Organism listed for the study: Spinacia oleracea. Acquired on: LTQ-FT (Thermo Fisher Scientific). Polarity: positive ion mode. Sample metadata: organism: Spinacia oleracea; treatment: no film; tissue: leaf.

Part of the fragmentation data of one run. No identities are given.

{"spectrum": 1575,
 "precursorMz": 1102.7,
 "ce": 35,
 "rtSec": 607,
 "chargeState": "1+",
 "peakList": [[339.2,6],[485.3,16],[486.2,28],[487.1,6],[504.3,5],[514.4,6],[536.1,8],[607.4,11],[608.1,7],[647.3,18],[648.3,29],[665.2,73],[666.3,100],[834.7,5],[892.4,9],[893.4,7],[971.3,5],[1044.2,31],[1084.5,48]]}

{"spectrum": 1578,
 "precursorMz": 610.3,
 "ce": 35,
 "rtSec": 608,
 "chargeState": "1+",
 "peakList": [[195.1,16],[236.2,9],[365.2,13],[366.2,5],[368.2,11],[397.2,95],[398.2,22],[436.1,12],[448.2,100],[449.2,20],[577.2,23],[578.2,9]]}

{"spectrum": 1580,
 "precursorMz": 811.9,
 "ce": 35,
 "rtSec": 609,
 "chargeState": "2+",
 "peakList": [[308.3,5],[666.2,21],[666.9,12],[680.2,68],[680.9,34],[723.0,25],[727.8,5],[728.5,9],[736.7,100],[737.5,61],[788.5,23],[793.6,11],[995.4,6],[1065.4,6],[1066.4,10],[1067.4,5],[1164.6,14],[1165.5,24],[1166.5,12],[1221.5,5],[1222.5,15],[1223.5,7]]}

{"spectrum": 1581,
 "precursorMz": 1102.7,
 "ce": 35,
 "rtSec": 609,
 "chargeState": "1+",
 "peakList": [[357.1,6],[485.3,14],[486.2,15],[487.3,7],[504.1,4],[536.4,6],[607.3,8],[608.4,11],[620.3,5],[637.3,7],[647.2,21],[648.3,27],[665.3,78],[666.3,100],[730.4,4],[834.7,4],[892.4,8],[893.4,10],[970.4,4],[1044.3,33],[1084.5,36]]}

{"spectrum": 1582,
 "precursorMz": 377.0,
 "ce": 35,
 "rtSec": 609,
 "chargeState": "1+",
 "peakList": [[308.0,51],[309.0,100]]}

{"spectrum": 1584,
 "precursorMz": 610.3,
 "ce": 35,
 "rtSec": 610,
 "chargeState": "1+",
 "peakList": [[195.2,18],[236.2,9],[365.2,14],[366.2,7],[368.1,14],[397.2,99],[398.2,26],[436.0,14],[448.1,100],[449.1,27],[577.2,23],[578.3,10]]}

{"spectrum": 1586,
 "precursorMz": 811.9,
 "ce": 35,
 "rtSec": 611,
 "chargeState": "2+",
 "peakList": [[666.2,18],[667.0,12],[680.2,63],[681.0,28],[722.8,14],[723.6,8],[728.1,9],[736.8,100],[737.5,39],[788.3,16],[789.0,6],[794.0,10],[995.5,5],[1065.4,5],[1066.4,11],[1067.4,5],[1164.5,10],[1165.5,24],[1166.5,9],[1221.5,6],[1222.5,12],[1223.4,5]]}

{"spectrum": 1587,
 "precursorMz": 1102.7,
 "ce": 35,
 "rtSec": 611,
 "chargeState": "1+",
 "peakList": [[339.1,9],[485.5,18],[486.4,13],[487.4,12],[504.2,5],[607.2,9],[608.2,12],[632.6,5],[633.3,7],[647.3,14],[648.3,30],[665.3,73],[666.2,100],[834.6,8],[835.5,10],[892.3,7],[893.2,9],[989.4,10],[1043.8,6],[1044.4,44],[1074.4,6],[1084.5,35]]}

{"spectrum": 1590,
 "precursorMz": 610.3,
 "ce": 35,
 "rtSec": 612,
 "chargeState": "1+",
 "peakList": [[195.2,16],[236.1,10],[365.2,12],[366.2,5],[368.2,13],[397.2,93],[398.3,24],[436.1,12],[448.1,100],[449.2,24],[577.3,23],[578.3,8]]}

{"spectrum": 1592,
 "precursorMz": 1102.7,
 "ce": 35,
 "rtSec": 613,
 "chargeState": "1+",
 "peakList": [[339.2,9],[485.3,11],[486.2,16],[487.1,7],[514.2,4],[536.2,8],[608.2,11],[633.4,5],[647.2,19],[648.3,25],[665.2,71],[666.3,100],[746.4,6],[835.1,8],[860.5,7],[892.4,8],[893.3,6],[971.3,8],[1043.9,7],[1044.5,23],[1074.6,5],[1084.5,50]]}

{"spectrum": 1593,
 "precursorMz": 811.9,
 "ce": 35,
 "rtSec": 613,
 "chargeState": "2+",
 "peakList": [[308.2,4],[666.2,27],[667.0,9],[679.9,30],[680.5,61],[681.4,9],[722.8,20],[723.5,9],[728.5,6],[736.7,100],[737.5,51],[788.5,23],[793.6,11],[995.5,5],[1065.4,5],[1066.4,11],[1164.4,11],[1165.4,28],[1166.4,9],[1221.4,5],[1222.5,13],[1223.4,6]]}

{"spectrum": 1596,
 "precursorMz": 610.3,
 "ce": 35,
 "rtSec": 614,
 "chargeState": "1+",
 "peakList": [[195.1,16],[236.2,10],[365.2,14],[366.2,6],[368.2,11],[397.3,100],[398.3,22],[436.1,15],[448.2,96],[449.2,21],[577.2,25],[578.3,10]]}

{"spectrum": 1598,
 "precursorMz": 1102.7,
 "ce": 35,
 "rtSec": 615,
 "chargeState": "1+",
 "peakList": [[339.2,8],[391.3,6],[485.2,18],[486.2,25],[504.3,7],[515.2,5],[607.3,9],[608.2,6],[632.6,4],[647.2,19],[648.2,34],[665.2,71],[666.4,100],[892.3,8],[893.4,5],[1044.3,35],[1084.5,38]]}

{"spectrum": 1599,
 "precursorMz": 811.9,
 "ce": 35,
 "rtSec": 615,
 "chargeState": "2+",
 "peakList": [[666.3,19],[667.0,8],[680.2,52],[681.0,30],[722.7,14],[723.5,13],[728.0,6],[736.4,14],[737.0,100],[737.8,12],[788.3,10],[789.0,10],[793.7,7],[995.3,5],[1066.4,9],[1067.4,5],[1164.5,8],[1165.5,20],[1166.4,10],[1221.5,5],[1222.5,11],[1223.5,5]]}

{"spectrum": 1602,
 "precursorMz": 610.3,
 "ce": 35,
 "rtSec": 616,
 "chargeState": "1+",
 "peakList": [[195.1,17],[236.2,9],[365.2,13],[366.2,5],[368.2,10],[397.2,97],[398.2,23],[436.1,12],[448.2,100],[449.2,22],[577.2,22],[578.2,8]]}

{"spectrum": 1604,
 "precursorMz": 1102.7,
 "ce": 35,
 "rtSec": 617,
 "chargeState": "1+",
 "peakList": [[339.2,11],[391.2,7],[485.3,10],[486.3,21],[487.2,8],[504.1,7],[505.4,5],[607.3,16],[608.4,8],[632.1,5],[633.4,5],[647.3,22],[648.3,41],[665.1,78],[666.2,100],[892.4,14],[893.4,14],[989.5,5],[1044.4,39],[1074.4,6],[1084.1,13],[1084.8,30]]}

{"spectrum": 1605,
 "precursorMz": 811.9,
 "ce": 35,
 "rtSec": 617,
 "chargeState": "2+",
 "peakList": [[308.2,4],[666.2,24],[667.0,17],[680.2,77],[681.0,46],[723.0,32],[728.5,8],[736.7,100],[737.4,71],[788.6,24],[793.1,7],[794.0,9],[995.4,6],[1065.5,7],[1066.4,11],[1067.4,5],[1164.4,11],[1165.5,27],[1166.5,14],[1221.5,6],[1222.5,14],[1223.5,8]]}

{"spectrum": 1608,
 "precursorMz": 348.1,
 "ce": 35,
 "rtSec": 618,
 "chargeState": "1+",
 "peakList": [[119.1,5],[136.1,100]]}

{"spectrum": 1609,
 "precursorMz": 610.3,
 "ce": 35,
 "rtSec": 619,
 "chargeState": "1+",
 "peakList": [[195.2,19],[236.2,9],[365.2,16],[366.2,5],[368.2,12],[397.2,100],[398.2,24],[436.2,10],[448.2,99],[449.2,24],[577.2,25],[578.2,8]]}

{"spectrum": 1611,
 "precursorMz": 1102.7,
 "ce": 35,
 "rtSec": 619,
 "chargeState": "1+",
 "peakList": [[339.0,5],[485.3,19],[486.2,18],[487.3,9],[505.2,5],[514.2,4],[607.3,6],[608.3,9],[647.2,20],[648.2,19],[665.3,78],[666.3,100],[746.3,4],[892.0,4],[971.3,7],[1044.2,30],[1074.4,5],[1084.5,32]]}

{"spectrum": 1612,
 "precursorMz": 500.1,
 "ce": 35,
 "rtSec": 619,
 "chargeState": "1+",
 "peakList": [[179.1,14],[237.2,100],[259.3,48],[267.2,53],[308.3,34],[315.2,16],[328.6,26],[352.2,39],[368.1,35],[371.4,29],[382.1,61],[384.4,58],[420.0,71],[473.5,21],[482.0,77]]}

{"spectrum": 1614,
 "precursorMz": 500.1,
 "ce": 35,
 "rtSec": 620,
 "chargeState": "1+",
 "peakList": [[266.4,34],[308.4,20],[332.2,21],[348.3,20],[353.3,12],[381.3,32],[385.2,33],[412.8,34],[481.1,100],[482.0,55],[482.7,19]]}

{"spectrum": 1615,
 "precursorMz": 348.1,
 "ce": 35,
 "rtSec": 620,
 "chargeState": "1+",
 "peakList": [[119.1,5],[136.1,100]]}

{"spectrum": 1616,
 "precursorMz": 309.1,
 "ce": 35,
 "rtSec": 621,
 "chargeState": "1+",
 "peakList": [[162.1,26],[179.1,100],[180.1,11],[233.1,15],[290.1,6]]}

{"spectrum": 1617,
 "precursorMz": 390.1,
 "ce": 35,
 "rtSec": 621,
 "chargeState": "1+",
 "peakList": [[152.1,8],[181.1,7],[198.0,100],[308.1,4]]}

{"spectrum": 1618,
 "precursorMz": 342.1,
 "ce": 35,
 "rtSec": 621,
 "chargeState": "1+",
 "peakList": [[133.0,7],[144.4,10],[150.2,82],[163.3,12],[180.3,7],[192.9,7],[225.2,6],[244.3,11],[247.0,5],[257.4,6],[274.0,100],[288.8,8],[300.2,9],[309.8,17],[315.2,7],[323.2,6]]}

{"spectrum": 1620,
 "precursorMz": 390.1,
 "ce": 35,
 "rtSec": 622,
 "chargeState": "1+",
 "peakList": [[152.1,6],[181.1,10],[198.2,100]]}

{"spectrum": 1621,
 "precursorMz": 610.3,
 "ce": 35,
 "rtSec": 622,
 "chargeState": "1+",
 "peakList": [[195.1,19],[236.3,10],[365.2,14],[366.2,5],[368.1,11],[397.2,100],[398.2,25],[436.2,12],[448.2,100],[449.2,22],[577.2,23],[578.2,9]]}

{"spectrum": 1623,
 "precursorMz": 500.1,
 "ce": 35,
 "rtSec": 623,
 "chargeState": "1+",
 "peakList": [[174.9,59],[191.0,54],[337.3,77],[481.3,100]]}

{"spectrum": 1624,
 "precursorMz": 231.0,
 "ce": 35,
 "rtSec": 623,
 "peakList": [[115.9,9],[157.2,8],[158.3,6],[171.4,5],[172.2,7],[185.2,8],[195.1,6],[196.2,20],[200.1,6],[202.4,6],[213.1,100],[214.0,16]]}

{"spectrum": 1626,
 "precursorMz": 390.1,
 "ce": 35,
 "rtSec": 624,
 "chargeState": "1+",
 "peakList": [[152.2,8],[181.0,11],[198.1,100]]}

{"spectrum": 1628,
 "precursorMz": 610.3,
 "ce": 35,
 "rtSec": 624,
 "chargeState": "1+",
 "peakList": [[195.1,17],[236.2,9],[365.3,13],[366.3,5],[368.2,12],[397.2,100],[398.3,25],[436.1,14],[448.2,97],[449.2,23],[577.2,26],[578.2,8]]}

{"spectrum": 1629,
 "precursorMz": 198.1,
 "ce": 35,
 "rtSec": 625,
 "peakList": [[152.1,46],[181.1,100]]}

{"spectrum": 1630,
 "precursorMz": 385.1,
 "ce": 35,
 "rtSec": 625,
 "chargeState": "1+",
 "peakList": [[121.8,37],[139.1,10],[150.3,13],[163.8,22],[175.1,17],[191.9,21],[192.9,100],[197.4,7],[207.1,23],[211.3,20],[213.4,11],[232.2,16],[249.1,14],[250.2,15],[277.2,27],[278.8,33],[301.6,8],[341.2,15],[367.3,32],[375.5,10]]}

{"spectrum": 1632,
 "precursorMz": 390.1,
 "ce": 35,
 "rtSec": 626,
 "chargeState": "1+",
 "peakList": [[152.2,5],[181.0,8],[198.1,100]]}

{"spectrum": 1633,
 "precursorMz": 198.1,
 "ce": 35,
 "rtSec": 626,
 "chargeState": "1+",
 "peakList": [[152.1,42],[181.0,100]]}

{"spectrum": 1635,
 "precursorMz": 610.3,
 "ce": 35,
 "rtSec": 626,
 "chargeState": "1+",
 "peakList": [[195.1,18],[236.2,9],[365.2,12],[366.2,5],[368.2,12],[397.2,100],[398.2,24],[436.1,13],[448.2,96],[449.3,24],[577.2,22],[578.2,7]]}

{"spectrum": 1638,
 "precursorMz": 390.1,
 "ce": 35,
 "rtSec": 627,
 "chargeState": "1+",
 "peakList": [[152.1,7],[181.1,10],[198.1,100]]}

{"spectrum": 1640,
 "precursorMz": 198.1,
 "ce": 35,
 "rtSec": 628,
 "peakList": [[152.1,42],[181.1,100]]}

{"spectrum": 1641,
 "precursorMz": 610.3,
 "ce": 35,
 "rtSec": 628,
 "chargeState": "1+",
 "peakList": [[195.1,18],[236.2,9],[365.3,14],[366.3,5],[368.2,9],[397.2,100],[398.2,24],[436.2,11],[448.1,99],[449.2,22],[577.3,24],[578.2,8]]}

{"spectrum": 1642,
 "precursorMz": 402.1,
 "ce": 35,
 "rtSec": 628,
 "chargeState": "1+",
 "peakList": [[152.4,7],[180.9,6],[198.1,100],[200.3,4],[240.2,25],[241.6,4],[251.4,5],[303.2,4],[365.3,9],[366.9,5],[383.3,5],[384.1,13],[385.1,16]]}

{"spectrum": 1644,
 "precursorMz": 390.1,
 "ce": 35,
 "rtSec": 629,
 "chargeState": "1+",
 "peakList": [[152.2,8],[181.1,12],[198.1,100]]}

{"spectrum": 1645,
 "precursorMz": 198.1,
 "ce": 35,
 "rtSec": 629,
 "peakList": [[152.1,44],[181.0,100]]}

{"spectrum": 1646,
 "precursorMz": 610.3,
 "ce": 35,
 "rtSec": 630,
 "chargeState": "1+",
 "peakList": [[195.1,17],[236.3,10],[365.2,13],[366.2,6],[368.1,11],[397.2,99],[398.3,24],[436.1,13],[448.2,100],[449.2,24],[577.2,22],[578.2,10]]}

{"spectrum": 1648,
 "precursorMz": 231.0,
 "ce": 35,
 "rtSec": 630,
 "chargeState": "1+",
 "peakList": [[83.4,8],[104.2,9],[109.0,8],[116.2,13],[127.4,7],[132.2,26],[135.2,7],[139.1,20],[146.1,14],[147.3,7],[157.1,17],[158.9,17],[175.2,19],[187.2,34],[195.2,11],[196.2,8],[199.1,17],[201.7,12],[211.4,15],[212.4,60],[213.2,100],[214.1,38]]}

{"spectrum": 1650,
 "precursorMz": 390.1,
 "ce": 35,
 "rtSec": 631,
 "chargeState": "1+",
 "peakList": [[152.2,6],[181.1,12],[198.1,100]]}

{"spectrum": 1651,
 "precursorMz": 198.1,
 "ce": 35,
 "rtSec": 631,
 "peakList": [[152.1,42],[181.0,100]]}

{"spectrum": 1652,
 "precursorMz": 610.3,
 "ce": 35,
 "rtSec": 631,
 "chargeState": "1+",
 "peakList": [[195.1,17],[236.1,10],[365.2,14],[366.2,5],[368.2,11],[397.2,96],[398.2,21],[436.1,14],[448.1,100],[449.2,21],[577.2,24],[578.2,9]]}

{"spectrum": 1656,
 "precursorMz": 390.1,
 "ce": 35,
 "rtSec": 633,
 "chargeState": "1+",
 "peakList": [[152.2,5],[181.0,8],[198.1,100]]}

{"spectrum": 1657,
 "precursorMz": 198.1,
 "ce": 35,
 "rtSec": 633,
 "peakList": [[152.1,43],[181.0,100]]}

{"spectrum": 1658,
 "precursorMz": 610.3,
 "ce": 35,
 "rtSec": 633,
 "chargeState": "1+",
 "peakList": [[195.1,16],[236.2,9],[365.2,12],[366.2,5],[368.2,10],[397.2,97],[398.3,24],[436.1,14],[448.2,100],[449.2,23],[577.2,24],[578.2,9]]}

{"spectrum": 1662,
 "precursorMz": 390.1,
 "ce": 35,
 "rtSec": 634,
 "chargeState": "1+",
 "peakList": [[152.2,6],[180.9,8],[198.1,100]]}

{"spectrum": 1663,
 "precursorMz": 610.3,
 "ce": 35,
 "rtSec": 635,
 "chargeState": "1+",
 "peakList": [[195.1,18],[236.2,10],[365.2,15],[366.2,4],[368.2,11],[397.2,99],[398.3,23],[436.1,13],[448.2,100],[449.2,18],[577.2,21],[578.3,9]]}

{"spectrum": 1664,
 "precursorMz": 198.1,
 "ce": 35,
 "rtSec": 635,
 "peakList": [[152.1,40],[181.0,100]]}

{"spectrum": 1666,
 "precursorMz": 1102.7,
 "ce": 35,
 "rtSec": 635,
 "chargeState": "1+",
 "peakList": [[339.3,7],[357.0,5],[391.3,6],[485.3,17],[486.3,25],[487.2,6],[503.9,5],[514.3,4],[537.2,5],[607.2,10],[608.2,10],[638.3,4],[647.2,19],[648.3,27],[665.2,77],[666.3,100],[892.5,7],[971.2,5],[989.4,5],[1043.3,4],[1044.3,34],[1084.5,47]]}

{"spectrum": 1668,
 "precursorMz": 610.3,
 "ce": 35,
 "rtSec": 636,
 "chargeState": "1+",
 "peakList": [[195.1,18],[236.2,9],[365.2,15],[366.3,5],[368.2,12],[397.2,100],[398.3,26],[436.2,12],[448.1,99],[449.2,26],[577.2,22],[578.3,8]]}

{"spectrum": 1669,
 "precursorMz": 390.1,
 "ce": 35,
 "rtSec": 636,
 "peakList": [[181.1,9],[198.1,100],[308.1,8]]}

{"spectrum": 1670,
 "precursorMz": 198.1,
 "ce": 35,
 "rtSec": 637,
 "peakList": [[152.1,42],[181.0,100]]}

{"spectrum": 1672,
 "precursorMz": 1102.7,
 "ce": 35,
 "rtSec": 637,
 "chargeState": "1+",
 "peakList": [[339.2,9],[340.3,6],[372.4,5],[485.2,13],[486.3,27],[487.2,9],[504.2,8],[514.3,6],[536.2,5],[607.1,8],[608.1,7],[647.3,17],[648.3,30],[665.3,59],[666.3,100],[834.4,6],[835.5,5],[860.3,5],[892.3,10],[893.4,13],[1044.4,22],[1084.5,42]]}

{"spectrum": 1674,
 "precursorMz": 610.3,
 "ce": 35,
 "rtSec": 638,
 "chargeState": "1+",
 "peakList": [[174.2,4],[195.1,16],[236.2,9],[365.3,12],[366.2,4],[368.1,12],[397.2,96],[398.3,23],[436.2,14],[448.2,100],[449.2,23],[577.2,22],[578.2,7]]}

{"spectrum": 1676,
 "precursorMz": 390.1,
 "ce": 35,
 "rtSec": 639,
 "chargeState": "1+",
 "peakList": [[152.2,5],[181.1,6],[198.1,100],[307.9,9]]}

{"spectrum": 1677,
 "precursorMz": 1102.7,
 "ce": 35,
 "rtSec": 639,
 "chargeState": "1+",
 "peakList": [[339.1,6],[340.3,6],[485.3,12],[486.2,24],[504.0,5],[504.9,7],[607.1,6],[608.2,13],[632.1,8],[633.2,4],[647.3,25],[648.3,24],[665.2,72],[666.2,100],[746.2,7],[835.4,4],[892.3,4],[893.2,14],[971.2,6],[989.4,8],[1044.3,37],[1084.5,38]]}

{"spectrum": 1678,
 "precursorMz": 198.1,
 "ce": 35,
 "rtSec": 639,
 "peakList": [[152.1,46],[181.0,100]]}
